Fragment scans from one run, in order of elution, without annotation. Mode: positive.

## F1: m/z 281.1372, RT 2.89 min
123.042 (I=4177)
163.151 (I=2130)
177.174 (I=2046)
227.126 (I=2500)
245.122 (I=4915)
247.244 (I=2386)
263.215 (I=2046)
279.130 (I=2927)
279.150 (I=3040)
281.135 (I=10000)

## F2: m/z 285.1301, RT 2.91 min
99.036 (I=5605)
127.146 (I=3225)
139.106 (I=3179)
153.092 (I=3271)
167.033 (I=3179)
169.100 (I=3225)
183.091 (I=2898)
187.086 (I=3083)
266.222 (I=3037)
285.131 (I=10000)

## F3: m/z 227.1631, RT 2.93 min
93.075 (I=1333)
109.101 (I=4666)
127.114 (I=5659)
128.111 (I=1418)
169.122 (I=2426)
173.134 (I=1333)
191.135 (I=3987)
209.155 (I=8086)
210.153 (I=1759)
227.160 (I=10000)

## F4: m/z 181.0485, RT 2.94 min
107.076 (I=3086)
108.017 (I=567)
109.059 (I=523)
121.100 (I=578)
141.055 (I=698)
151.062 (I=218)
163.080 (I=916)
163.136 (I=5156)
164.147 (I=567)
181.052 (I=10000)

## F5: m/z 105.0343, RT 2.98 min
104.971 (I=472)
105.002 (I=753)
105.035 (I=10000)
105.070 (I=1129)

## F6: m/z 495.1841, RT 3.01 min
181.048 (I=3503)
185.114 (I=2269)
275.079 (I=2180)
285.135 (I=2004)
337.098 (I=2357)
343.086 (I=1763)
433.185 (I=2445)
493.204 (I=1740)
493.250 (I=1807)
495.188 (I=10000)

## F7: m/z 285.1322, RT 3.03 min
86.098 (I=1624)
113.100 (I=1721)
123.033 (I=1315)
222.160 (I=1428)
267.119 (I=1672)
269.137 (I=1932)
283.114 (I=2062)
283.160 (I=2467)
283.210 (I=1266)
285.134 (I=10000)

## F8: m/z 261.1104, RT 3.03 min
93.073 (I=692)
162.016 (I=549)
170.077 (I=499)
179.111 (I=463)
189.110 (I=955)
225.154 (I=542)
227.126 (I=706)
227.162 (I=492)
245.130 (I=984)
261.109 (I=10000)

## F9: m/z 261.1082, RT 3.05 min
107.089 (I=882)
123.048 (I=696)
139.028 (I=777)
189.117 (I=1207)
207.121 (I=882)
223.174 (I=719)
225.154 (I=1091)
227.126 (I=823)
245.140 (I=1368)
261.110 (I=10000)

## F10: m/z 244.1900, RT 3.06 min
97.048 (I=2250)
139.103 (I=1929)
165.136 (I=1893)
190.111 (I=2393)
191.071 (I=1893)
198.168 (I=3215)
202.980 (I=3071)
209.109 (I=2465)
225.147 (I=2107)
244.187 (I=10000)

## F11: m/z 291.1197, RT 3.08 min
99.045 (I=9078)
105.064 (I=10000)
129.998 (I=7240)
151.078 (I=8558)
189.131 (I=7764)
195.083 (I=8822)
207.130 (I=9078)
262.147 (I=8163)
275.123 (I=8558)
289.068 (I=6845)

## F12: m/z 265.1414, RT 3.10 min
139.079 (I=207)
165.024 (I=204)
183.098 (I=213)
191.107 (I=409)
209.118 (I=1055)
223.081 (I=232)
228.110 (I=195)
249.109 (I=232)
249.144 (I=436)
265.140 (I=10000)

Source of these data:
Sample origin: Homo sapiens
Acquired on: maXis
Preparation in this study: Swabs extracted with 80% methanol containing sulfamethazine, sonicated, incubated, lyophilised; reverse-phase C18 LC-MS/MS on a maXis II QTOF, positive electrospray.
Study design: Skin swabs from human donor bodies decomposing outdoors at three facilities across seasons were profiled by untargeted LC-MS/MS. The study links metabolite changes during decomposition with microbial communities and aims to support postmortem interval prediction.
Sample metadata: treatment: decomposition of donor body outdoors; clinical group: deceased; method: reverse phase C18, positive ESI, maXis II; material: skin swab; extract: 80% methanol
Dataset: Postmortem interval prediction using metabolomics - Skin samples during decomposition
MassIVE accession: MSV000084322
